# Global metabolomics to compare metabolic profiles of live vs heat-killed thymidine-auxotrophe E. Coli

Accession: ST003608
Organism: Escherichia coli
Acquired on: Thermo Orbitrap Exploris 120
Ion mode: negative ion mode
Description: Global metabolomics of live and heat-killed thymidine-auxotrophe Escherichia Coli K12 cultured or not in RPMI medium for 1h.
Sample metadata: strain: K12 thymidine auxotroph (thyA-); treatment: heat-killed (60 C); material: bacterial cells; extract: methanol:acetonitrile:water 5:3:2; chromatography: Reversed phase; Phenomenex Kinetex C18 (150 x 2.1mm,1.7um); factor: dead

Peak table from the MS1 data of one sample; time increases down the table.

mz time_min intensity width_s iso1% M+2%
241.144 1.82 2.9e5 3 - -
147.947 1.82 1.3e5 13 - -
171.831 1.82 1.2e5 2 - -
416.980 1.82 1.0e5 8 - -
223.064 1.82 1.0e5 6 - -
127.897 1.82 9.0e4 3 - -
297.134 1.82 8.3e4 3 - -
289.166 1.82 8.1e4 8 - -
76.969 1.82 7.7e4 7 - -
359.974 1.82 7.3e4 4 - -
186.122 1.82 6.9e4 3 - -
511.184 1.82 6.4e4 2 - -
137.024 1.82 5.7e4 5 - -
195.103 1.82 4.8e4 3 - -
279.048 1.82 3.0e5 6 - -
115.076 1.82 2.3e5 6 - -
357.977 1.82 2.3e5 4 - -
444.142 1.82 2.1e5 6 - -
331.972 1.82 1.9e5 5 - -
342.001 1.82 1.8e5 6 - -
102.957 1.82 1.7e5 15 - -
279.127 1.82 1.3e5 5 - -
259.155 1.82 1.1e5 6 - -
357.014 1.82 1.1e5 5 - -
99.045 1.82 1.1e5 12 - -
158.871 1.82 9.6e4 10 - -
128.010 1.82 8.2e4 4 - -
205.109 1.82 8.2e4 4 - -
197.082 1.82 7.9e4 3 - -
227.093 1.82 5.7e4 5 - -
389.218 1.82 5.7e4 2 - -
112.986 1.83 6.3e5 14 - -
117.929 1.83 6.3e5 5 - -
146.025 1.83 5.5e5 4 - -
267.073 1.83 4.8e5 6 - -
222.067 1.83 1.3e5 5 - -
521.119 1.83 1.3e5 3 - -
305.161 1.83 1.3e5 4 - -
262.096 1.83 1.2e5 2 - -
164.839 1.83 7.2e4 5 - -
333.969 1.83 7.0e4 4 - -
173.829 1.83 6.7e4 3 - -
425.130 1.83 6.5e4 4 - -
410.986 1.83 5.0e4 2 - -
261.026 1.83 2.6e5 10 - -
249.153 1.83 2.2e5 2 - -
569.201 1.83 1.4e5 2 - -
596.219 1.83 1.2e5 2 - -
281.139 1.83 1.0e5 2 - -
267.124 1.83 9.3e4 2 - -
225.796 1.83 7.3e4 2 - -
391.198 1.83 6.2e4 5 - -
203.092 1.83 5.2e4 4 - -
215.092 1.84 4.0e5 2 - -
89.024 1.84 3.5e5 7 - -
318.980 1.84 2.6e5 1 - -
362.970 1.84 2.0e5 1 - -
773.309 1.84 1.9e5 1 - -
307.065 1.84 1.7e5 5 - -
412.998 1.84 1.4e5 4 - -
321.081 1.84 1.1e5 6 - -
151.040 1.84 1.1e5 11 - -
503.108 1.84 1.0e5 4 - -
333.156 1.84 8.8e4 5 - -
303.181 1.84 7.0e4 6 - -
235.979 1.84 6.1e4 1 - -
338.060 1.84 1.5e5 10 - -
277.057 1.84 1.1e5 6 - -
363.202 1.84 1.0e5 4 - -
406.130 1.84 1.0e5 9 - -
271.119 1.84 9.1e4 5 - -
407.192 1.84 5.8e4 3 - -
104.954 1.84 5.4e4 4 - -
281.088 1.85 1.7e5 6 - -
129.056 1.85 1.6e5 24 - -
222.070 1.85 1.1e5 6 - -
149.945 1.85 8.7e4 3 - -
324.135 1.85 7.7e4 3 - -
375.042 1.85 5.4e4 3 - -
447.134 1.85 2.8e5 2 30 -
265.093 1.85 8.8e4 5 - -
341.197 1.85 8.3e4 9 - -
315.181 1.86 6.5e5 2 17 -
253.093 1.86 6.4e5 9 10 -
167.837 1.86 4.6e5 9 - -
169.834 1.86 3.6e5 5 - -
482.261 1.86 2.9e5 1 - -
239.071 1.86 2.3e5 2 - -
310.164 1.86 2.0e5 2 - -
327.145 1.86 1.6e5 2 - -
221.801 1.86 1.4e5 7 - -
342.101 1.86 1.3e5 1 - -
318.134 1.86 1.2e5 2 - -
253.108 1.86 1.1e5 5 - -
267.160 1.86 1.1e5 5 - -
324.179 1.86 1.1e5 2 - -
302.099 1.86 9.0e4 5 - -
313.166 1.86 7.1e4 4 - -
302.132 1.86 6.6e4 1 - -
297.036 1.86 5.5e4 3 - -
